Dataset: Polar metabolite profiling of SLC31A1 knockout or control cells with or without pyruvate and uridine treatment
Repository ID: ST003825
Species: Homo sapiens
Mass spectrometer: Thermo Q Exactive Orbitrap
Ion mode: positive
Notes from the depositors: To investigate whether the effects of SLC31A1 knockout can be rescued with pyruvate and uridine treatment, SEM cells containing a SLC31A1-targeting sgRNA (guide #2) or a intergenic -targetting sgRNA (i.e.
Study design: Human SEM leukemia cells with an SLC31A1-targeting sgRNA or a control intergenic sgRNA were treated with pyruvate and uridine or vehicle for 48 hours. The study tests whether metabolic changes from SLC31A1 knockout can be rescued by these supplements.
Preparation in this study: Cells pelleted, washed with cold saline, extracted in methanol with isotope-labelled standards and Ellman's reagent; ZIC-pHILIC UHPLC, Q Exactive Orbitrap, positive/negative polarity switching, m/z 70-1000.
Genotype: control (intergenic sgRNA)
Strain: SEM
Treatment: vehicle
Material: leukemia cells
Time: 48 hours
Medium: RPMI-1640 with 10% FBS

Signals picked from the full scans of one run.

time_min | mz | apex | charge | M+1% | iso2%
2.35 | 166.086 | 4.5e4 | - | - | -
2.35 | 803.629 | 4.0e4 | - | - | -
2.38 | 212.149 | 3.1e5 | - | - | -
2.38 | 211.045 | 1.0e5 | - | - | -
2.38 | 234.077 | 9.9e4 | - | - | -
2.38 | 133.086 | 8.8e4 | - | - | -
2.38 | 241.082 | 8.2e4 | - | - | -
2.38 | 437.046 | 7.2e4 | - | - | -
2.38 | 161.165 | 6.5e4 | - | - | -
2.38 | 299.003 | 5.2e4 | - | - | -
2.38 | 313.175 | 4.6e4 | - | - | -
2.38 | 155.045 | 4.2e4 | - | - | -
2.40 | 177.112 | 7.3e4 | - | - | -
2.40 | 160.076 | 4.4e4 | - | - | -
2.43 | 208.016 | 1.9e5 | - | - | -
2.43 | 249.087 | 4.4e4 | - | - | -
2.46 | 214.107 | 1.8e5 | - | - | -
2.46 | 216.123 | 1.5e5 | - | - | -
2.46 | 167.074 | 1.4e5 | - | - | -
2.46 | 129.102 | 9.3e4 | - | - | -
2.46 | 167.089 | 8.6e4 | - | - | -
2.46 | 210.013 | 6.7e4 | - | - | -
2.46 | 135.055 | 5.7e4 | - | - | -
2.46 | 222.053 | 5.4e4 | - | - | -
2.46 | 167.024 | 3.8e4 | - | - | -
2.48 | 120.068 | 1.7e5 | - | - | -
2.48 | 199.097 | 1.3e5 | - | - | -
2.48 | 168.079 | 1.1e5 | - | - | -
2.48 | 169.133 | 7.7e4 | - | - | -
2.48 | 124.076 | 7.0e4 | - | - | -
2.48 | 79.029 | 5.0e4 | - | - | -
2.48 | 707.028 | 4.5e4 | - | - | -
2.48 | 346.215 | 3.9e4 | - | - | -
2.51 | 431.035 | 3.4e5 | 1 | 22 | -
2.51 | 172.097 | 8.9e4 | - | - | -
2.51 | 294.054 | 8.8e4 | - | - | -
2.51 | 181.026 | 7.3e4 | - | - | -
2.51 | 352.159 | 4.8e4 | - | - | -
2.51 | 173.128 | 4.3e4 | - | - | -
2.51 | 755.531 | 4.0e4 | - | - | -
